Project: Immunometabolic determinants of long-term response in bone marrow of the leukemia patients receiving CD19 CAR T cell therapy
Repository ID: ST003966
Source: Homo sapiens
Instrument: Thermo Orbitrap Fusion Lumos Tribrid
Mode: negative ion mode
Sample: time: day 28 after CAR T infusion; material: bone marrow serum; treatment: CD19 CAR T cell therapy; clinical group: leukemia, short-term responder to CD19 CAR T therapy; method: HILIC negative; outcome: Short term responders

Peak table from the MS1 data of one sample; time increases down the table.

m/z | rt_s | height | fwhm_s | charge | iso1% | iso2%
245.9837 | 2 | 5.0e5 | 5 | 1 | 10 | -
305.0820 | 2 | 4.1e5 | 2 | - | - | -
213.0557 | 2 | 3.2e5 | 2 | - | - | -
232.9754 | 2 | 2.6e5 | 3 | - | - | -
397.1082 | 2 | 1.1e5 | 3 | - | - | -
271.9630 | 2 | 8.1e4 | 19 | - | - | -
215.0514 | 2 | 7.1e4 | 2 | - | - | -
227.2017 | 3 | 1.0e6 | 3 | 1 | 16 | -
269.2486 | 3 | 6.1e5 | 5 | 1 | 19 | -
337.2362 | 3 | 5.7e5 | 4 | 1 | 17 | -
290.9687 | 3 | 4.8e5 | 3 | - | - | -
101.0608 | 3 | 4.4e5 | 3 | - | - | -
379.2522 | 3 | 3.6e5 | 3 | 1 | 22 | -
351.2209 | 3 | 2.9e5 | 2 | - | - | -
341.9661 | 3 | 2.9e5 | 25 | - | - | -
241.2174 | 3 | 2.9e5 | 3 | 1 | 19 | -
157.1234 | 3 | 2.6e5 | 3 | - | - | -
311.2957 | 3 | 2.5e5 | 7 | 1 | 25 | -
121.0444 | 3 | 2.4e5 | 19 | - | - | -
87.0451 | 3 | 2.4e5 | 3 | - | - | -
72.9931 | 3 | 2.3e5 | 25 | - | - | -
201.9061 | 3 | 2.3e5 | 12 | - | - | -
161.9136 | 3 | 2.1e5 | 3 | - | - | -
199.1704 | 3 | 1.6e5 | 4 | - | - | -
253.2173 | 3 | 1.5e5 | 48 | - | - | -
417.3226 | 3 | 1.3e5 | 10 | 1 | 31 | -
143.1077 | 3 | 1.2e5 | 4 | - | - | -
115.0764 | 3 | 1.2e5 | 3 | - | - | -
213.1860 | 3 | 9.3e4 | 7 | - | - | -
88.0040 | 3 | 9.1e4 | 8 | - | - | -
244.9759 | 3 | 9.1e4 | 7 | - | - | -
171.1391 | 3 | 8.9e4 | 5 | - | - | -
129.0921 | 3 | 8.5e4 | 3 | - | - | -
432.9540 | 3 | 7.4e4 | 7 | - | - | -
185.1547 | 3 | 7.3e4 | 3 | - | - | -
382.1308 | 3 | 6.9e4 | 17 | - | - | -
299.9578 | 3 | 6.5e4 | 5 | - | - | -
365.2674 | 3 | 7.2e5 | 6 | 1 | 18 | -
263.9399 | 3 | 5.2e5 | 29 | - | - | -
143.9914 | 3 | 2.2e5 | 46 | - | - | -
396.1464 | 3 | 1.7e5 | 45 | - | - | -
282.2521 | 3 | 1.4e5 | 48 | - | - | -
285.8879 | 3 | 1.2e5 | 46 | - | - | -
297.2799 | 3 | 1.2e5 | 10 | - | - | -
146.0247 | 3 | 1.1e5 | 48 | - | - | -
197.9632 | 3 | 9.9e4 | 10 | - | - | -
178.2965 | 3 | 7.9e4 | 4 | - | - | -
95.0251 | 4 | 2.5e5 | 50 | - | - | -
76.9700 | 4 | 1.5e5 | 47 | - | - | -
250.1448 | 5 | 1.0e5 | 48 | - | - | -
129.0193 | 5 | 2.2e5 | 47 | - | - | -
221.0307 | 5 | 1.1e5 | 35 | - | - | -
263.9497 | 6 | 3.5e5 | 46 | - | - | -
154.9474 | 6 | 1.3e5 | 41 | - | - | -
292.8915 | 6 | 8.4e4 | 21 | - | - | -
232.9247 | 6 | 3.2e5 | 26 | - | - | -
196.9943 | 6 | 2.8e5 | 45 | - | - | -
256.9611 | 6 | 2.3e5 | 20 | - | - | -
120.0165 | 6 | 8.5e4 | 48 | - | - | -
179.0381 | 7 | 4.8e5 | 48 | - | - | -
143.0713 | 7 | 1.4e5 | 47 | - | - | -
119.9760 | 7 | 7.6e4 | 48 | - | - | -
311.1854 | 7 | 6.6e4 | 6 | - | - | -
144.0455 | 8 | 2.4e5 | 49 | - | - | -
254.9611 | 8 | 1.0e5 | 43 | - | - | -
122.0328 | 8 | 8.5e4 | 48 | - | - | -
116.0717 | 9 | 1.0e5 | 47 | - | - | -
217.0423 | 10 | 1.2e5 | 48 | - | - | -
383.1432 | 10 | 7.3e4 | 41 | - | - | -
113.9942 | 11 | 1.9e5 | 14 | - | - | -
156.9909 | 13 | 9.5e4 | 47 | - | - | -
94.9251 | 13 | 8.8e4 | 44 | - | - | -
120.0203 | 13 | 7.5e4 | 47 | - | - | -
172.9579 | 13 | 3.9e5 | 45 | - | - | -
194.9058 | 13 | 1.6e5 | 45 | - | - | -
265.9468 | 13 | 1.3e5 | 45 | - | - | -
142.0202 | 14 | 1.3e5 | 47 | - | - | -
369.1274 | 14 | 9.9e4 | 44 | - | - | -
131.0350 | 14 | 9.2e4 | 47 | - | - | -
314.9280 | 14 | 8.6e4 | 36 | - | - | -
115.0400 | 15 | 2.2e5 | 50 | - | - | -
187.0976 | 15 | 9.8e4 | 48 | - | - | -
101.0244 | 15 | 1.7e5 | 48 | - | - | -
116.9724 | 16 | 1.4e5 | 46 | - | - | -
328.1684 | 16 | 7.9e4 | 44 | - | - | -
92.9280 | 17 | 1.3e5 | 44 | - | - | -
124.1219 | 18 | 5.6e5 | 50 | - | - | -
284.0832 | 19 | 1.1e5 | 48 | - | - | -
155.0018 | 20 | 1.0e6 | 48 | - | - | -
185.0819 | 20 | 8.7e4 | 48 | - | - | -
162.9824 | 21 | 1.3e5 | 48 | - | - | -
207.1390 | 21 | 1.4e5 | 48 | - | - | -
194.9886 | 21 | 1.1e5 | 48 | - | - | -
277.1445 | 21 | 6.6e4 | 46 | - | - | -
158.9118 | 22 | 1.2e5 | 48 | - | - | -
290.1761 | 23 | 1.1e5 | 46 | - | - | -
138.0196 | 24 | 1.5e5 | 48 | - | - | -
255.1967 | 24 | 9.7e4 | 47 | - | - | -
236.1054 | 25 | 1.1e6 | 47 | 1 | 16 | -
221.1547 | 25 | 9.6e5 | 48 | - | - | -
294.1792 | 25 | 7.2e5 | 47 | - | - | -
119.9469 | 25 | 2.3e5 | 45 | - | - | -
292.1918 | 25 | 1.1e5 | 48 | - | - | -
241.1446 | 25 | 7.0e4 | 46 | - | - | -
113.9942 | 26 | 1.9e5 | 21 | - | - | -
136.9912 | 27 | 1.2e5 | 48 | - | - | -
227.1653 | 27 | 8.7e4 | 48 | - | - | -
145.0506 | 27 | 8.4e4 | 46 | - | - | -
165.0193 | 28 | 2.4e5 | 47 | - | - | -
393.1720 | 28 | 1.1e5 | 46 | - | - | -
171.0663 | 28 | 8.0e4 | 45 | - | - | -
155.0714 | 28 | 7.0e4 | 47 | - | - | -
235.1214 | 29 | 3.0e5 | 48 | - | - | -
161.0455 | 29 | 1.1e5 | 48 | - | - | -
309.1710 | 30 | 6.0e5 | 48 | 1 | 20 | -
305.2156 | 30 | 1.7e5 | 48 | - | - | -
353.2162 | 30 | 1.0e5 | 46 | - | - | -
85.0295 | 30 | 8.5e4 | 46 | - | - | -
157.0870 | 30 | 1.7e5 | 47 | - | - | -
271.2279 | 30 | 1.3e5 | 48 | - | - | -
215.0924 | 30 | 8.4e4 | 47 | - | - | -
173.1183 | 30 | 7.0e4 | 46 | - | - | -
135.9710 | 30 | 6.7e4 | 47 | - | - | -
117.0557 | 32 | 1.1e5 | 47 | - | - | -
121.9440 | 32 | 7.9e4 | 45 | - | - | -
90.0277 | 33 | 1.2e5 | 45 | - | - | -
407.1879 | 33 | 8.4e4 | 47 | - | - | -
199.0975 | 33 | 8.2e4 | 48 | - | - | -
220.1468 | 33 | 2.9e5 | 48 | - | - | -
297.2435 | 34 | 3.1e5 | 48 | - | - | -
242.1762 | 34 | 9.6e5 | 48 | - | - | -
298.1563 | 34 | 3.2e5 | 48 | - | - | -
375.1791 | 34 | 2.3e5 | 46 | - | - | -
352.2131 | 34 | 2.3e5 | 48 | - | - | -
277.1829 | 34 | 1.9e5 | 48 | - | - | -
213.1496 | 34 | 1.5e5 | 48 | - | - | -
288.0128 | 34 | 1.5e5 | 47 | - | - | -
287.9755 | 34 | 9.6e4 | 42 | - | - | -
295.1818 | 34 | 8.1e4 | 46 | - | - | -
228.1605 | 35 | 2.1e5 | 47 | 1 | 17 | -
93.0094 | 35 | 1.1e5 | 39 | - | - | -
378.1536 | 35 | 1.1e5 | 46 | - | - | -
169.0870 | 35 | 8.2e4 | 47 | - | - | -
299.0747 | 35 | 7.8e4 | 47 | - | - | -
287.9790 | 35 | 7.0e4 | 6 | - | - | -
222.1581 | 36 | 1.5e5 | 47 | - | - | -
223.1340 | 36 | 7.2e4 | 46 | - | - | -
102.0097 | 36 | 1.9e5 | 39 | - | - | -
407.1692 | 36 | 6.6e4 | 44 | - | - | -
94.9950 | 37 | 7.1e4 | 47 | - | - | -
122.9757 | 37 | 1.2e5 | 46 | - | - | -
116.0099 | 37 | 8.0e4 | 46 | - | - | -
112.9891 | 38 | 2.8e5 | 48 | - | - | -
227.9732 | 38 | 1.8e5 | 47 | - | - | -
113.9942 | 38 | 1.7e5 | 6 | - | - | -
171.0775 | 38 | 1.6e5 | 48 | - | - | -
269.0820 | 38 | 1.4e5 | 48 | 1 | 22 | -
329.1526 | 38 | 1.0e5 | 42 | - | - | -
182.0319 | 38 | 7.4e4 | 46 | - | - | -
283.2783 | 38 | 7.4e4 | 17 | - | - | -
283.0799 | 39 | 5.5e5 | 48 | - | - | -
289.9991 | 39 | 2.7e5 | 48 | - | - | -
269.2122 | 39 | 2.7e5 | 48 | - | - | -
206.1550 | 39 | 1.0e5 | 48 | - | - | -
351.1345 | 39 | 1.0e5 | 43 | - | - | -
311.1853 | 39 | 8.0e4 | 34 | - | - | -
257.1758 | 39 | 6.7e4 | 46 | - | - | -
288.0025 | 39 | 1.5e5 | 49 | - | - | -
356.1716 | 39 | 1.3e5 | 45 | - | - | -
154.0986 | 39 | 1.2e5 | 47 | - | - | -
201.1132 | 39 | 6.9e4 | 46 | - | - | -
115.0036 | 40 | 1.9e5 | 46 | - | - | -
160.9374 | 40 | 1.2e5 | 36 | - | - | -
104.0099 | 40 | 1.1e5 | 44 | - | - | -
158.9432 | 40 | 8.3e4 | 31 | - | - | -
160.9433 | 40 | 8.1e4 | 39 | - | - | -
166.9937 | 40 | 7.8e4 | 48 | - | - | -
243.1795 | 40 | 1.5e5 | 48 | - | - | -
411.0940 | 40 | 7.2e4 | 36 | - | - | -
112.0153 | 41 | 4.5e5 | 47 | - | - | -
156.9446 | 41 | 2.8e5 | 50 | - | - | -
327.1803 | 41 | 1.9e5 | 48 | - | - | -
159.0663 | 41 | 7.4e4 | 47 | - | - | -
379.1563 | 41 | 6.5e4 | 46 | - | - | -
118.9268 | 42 | 2.0e5 | 48 | - | - | -
327.1908 | 42 | 8.2e4 | 47 | - | - | -
171.0275 | 42 | 7.8e4 | 42 | - | - | -
212.9108 | 42 | 6.7e4 | 46 | - | - | -
195.1391 | 42 | 6.6e4 | 48 | - | - | -
291.1999 | 42 | 1.8e5 | 48 | - | - | -
174.9340 | 42 | 8.3e4 | 38 | - | - | -
319.2312 | 42 | 7.6e4 | 45 | - | - | -
285.2072 | 42 | 6.9e4 | 48 | - | - | -
498.9307 | 43 | 9.6e5 | 3 | 1 | 8 | -
398.9368 | 43 | 8.2e5 | 3 | - | - | -
229.1445 | 43 | 9.6e4 | 47 | - | - | -
163.0764 | 43 | 5.0e5 | 48 | 1 | 13 | -
313.1646 | 43 | 2.2e5 | 48 | - | - | -
103.0037 | 43 | 1.9e5 | 46 | - | - | -
243.1602 | 43 | 1.4e5 | 48 | - | - | -
